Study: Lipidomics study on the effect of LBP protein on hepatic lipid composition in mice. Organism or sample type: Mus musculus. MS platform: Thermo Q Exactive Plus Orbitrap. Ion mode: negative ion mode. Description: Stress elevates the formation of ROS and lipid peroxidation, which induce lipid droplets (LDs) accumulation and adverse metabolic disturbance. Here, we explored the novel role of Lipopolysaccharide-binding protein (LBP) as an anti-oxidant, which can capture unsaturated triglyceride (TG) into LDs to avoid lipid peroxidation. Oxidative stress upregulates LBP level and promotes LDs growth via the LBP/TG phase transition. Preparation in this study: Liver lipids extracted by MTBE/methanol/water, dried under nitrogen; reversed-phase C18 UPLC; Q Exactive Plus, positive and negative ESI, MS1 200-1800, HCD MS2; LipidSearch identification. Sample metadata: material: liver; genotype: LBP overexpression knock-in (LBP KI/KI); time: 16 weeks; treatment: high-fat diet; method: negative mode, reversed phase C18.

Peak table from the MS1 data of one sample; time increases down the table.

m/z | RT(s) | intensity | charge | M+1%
523.0861 | 1230 | 1.4e5 | - | -
543.8708 | 1230 | 1.0e5 | - | -
704.8098 | 1230 | 9.2e4 | - | -
606.8438 | 1230 | 8.4e4 | - | -
765.7979 | 1230 | 6.4e4 | - | -
360.9719 | 1230 | 6.0e4 | - | -
738.7886 | 1230 | 5.7e4 | - | -
375.8755 | 1230 | 5.1e4 | - | -
637.8324 | 1230 | 5.0e4 | - | -
488.8868 | 1230 | 4.2e4 | - | -
669.8071 | 1230 | 4.1e4 | - | -
444.8879 | 1231 | 2.4e5 | - | -
707.8401 | 1231 | 2.2e5 | - | -
505.8788 | 1231 | 6.6e4 | - | -
388.1155 | 1231 | 5.5e4 | - | -
663.8428 | 1231 | 5.4e4 | - | -
595.8558 | 1231 | 4.7e4 | - | -
701.8083 | 1231 | 4.2e4 | - | -
469.9109 | 1233 | 1.3e5 | - | -
716.8380 | 1233 | 1.3e5 | - | -
301.5419 | 1233 | 7.9e4 | - | -
602.8144 | 1233 | 7.7e4 | - | -
579.2382 | 1233 | 4.4e4 | - | -
850.8145 | 1234 | 2.3e5 | 1 | 17
580.8631 | 1234 | 2.1e5 | - | -
648.8505 | 1234 | 1.8e5 | - | -
711.8340 | 1234 | 1.6e5 | - | -
679.8450 | 1234 | 1.1e5 | - | -
726.8730 | 1234 | 1.0e5 | - | -
847.8078 | 1234 | 9.7e4 | 1 | 65
986.7887 | 1234 | 9.4e4 | - | -
673.8684 | 1234 | 9.2e4 | - | -
606.8686 | 1234 | 8.5e4 | - | -
583.8809 | 1234 | 7.7e4 | - | -
911.8005 | 1234 | 7.4e4 | - | -
735.8298 | 1234 | 7.3e4 | - | -
867.8003 | 1234 | 6.8e4 | - | -
670.8016 | 1234 | 6.5e4 | - | -
343.9925 | 1234 | 6.2e4 | - | -
655.8270 | 1234 | 5.6e4 | - | -
841.7929 | 1234 | 5.4e4 | - | -
407.8962 | 1234 | 4.6e4 | - | -
749.8290 | 1234 | 4.3e4 | - | -
1004.7640 | 1234 | 3.9e4 | - | -
365.8869 | 1234 | 3.7e4 | - | -
922.8139 | 1236 | 1.7e5 | - | -
775.8278 | 1236 | 1.6e5 | - | -
918.8023 | 1236 | 1.3e5 | - | -
537.8989 | 1236 | 1.2e5 | - | -
1070.7549 | 1236 | 1.1e5 | - | -
843.8140 | 1236 | 1.0e5 | - | -
724.7945 | 1236 | 8.4e4 | - | -
809.8403 | 1236 | 7.8e4 | - | -
829.8224 | 1236 | 7.7e4 | - | -
815.8186 | 1236 | 7.6e4 | - | -
1122.7596 | 1236 | 7.5e4 | - | -
538.8799 | 1236 | 7.5e4 | - | -
1074.7614 | 1236 | 6.6e4 | - | -
715.8424 | 1236 | 6.4e4 | - | -
428.9587 | 1236 | 6.2e4 | - | -
215.0647 | 1236 | 5.3e4 | - | -
587.8401 | 1236 | 5.1e4 | - | -
800.8067 | 1236 | 4.9e4 | - | -
979.7868 | 1236 | 4.9e4 | - | -
635.8895 | 1236 | 4.8e4 | - | -
741.8140 | 1236 | 4.5e4 | - | -
876.8179 | 1237 | 2.7e5 | 1 | 26
996.8180 | 1237 | 2.7e5 | - | -
1064.8059 | 1237 | 1.7e5 | - | -
386.9373 | 1237 | 1.4e5 | - | -
784.8262 | 1237 | 1.4e5 | - | -
1012.7916 | 1237 | 1.1e5 | - | -
475.8834 | 1237 | 1.1e5 | - | -
779.8209 | 1237 | 1.1e5 | - | -
892.7926 | 1237 | 1.0e5 | - | -
690.8753 | 1237 | 9.9e4 | - | -
844.7998 | 1237 | 9.3e4 | - | -
920.8001 | 1237 | 7.0e4 | - | -
501.8597 | 1237 | 5.4e4 | - | -
996.7598 | 1237 | 4.7e4 | - | -
787.8423 | 1238 | 1.1e5 | - | -
1002.7705 | 1238 | 1.1e5 | - | -
834.8406 | 1238 | 1.0e5 | - | -
824.8053 | 1238 | 9.6e4 | - | -
1132.7914 | 1238 | 8.7e4 | - | -
826.8504 | 1238 | 8.7e4 | - | -
838.8479 | 1238 | 8.6e4 | - | -
651.8682 | 1238 | 8.2e4 | 1 | 59
1080.7783 | 1238 | 7.6e4 | - | -
830.8265 | 1238 | 7.0e4 | - | -
964.7971 | 1238 | 6.5e4 | - | -
902.8254 | 1238 | 6.4e4 | - | -
988.7889 | 1238 | 5.8e4 | - | -
906.8357 | 1238 | 5.1e4 | - | -
789.8478 | 1238 | 4.5e4 | - | -
215.0272 | 1238 | 4.4e4 | - | -
385.9364 | 1240 | 3.0e5 | - | -
854.8259 | 1240 | 2.5e5 | 1 | 33
944.8047 | 1240 | 2.5e5 | 1 | 23
634.8871 | 1240 | 2.2e5 | - | -
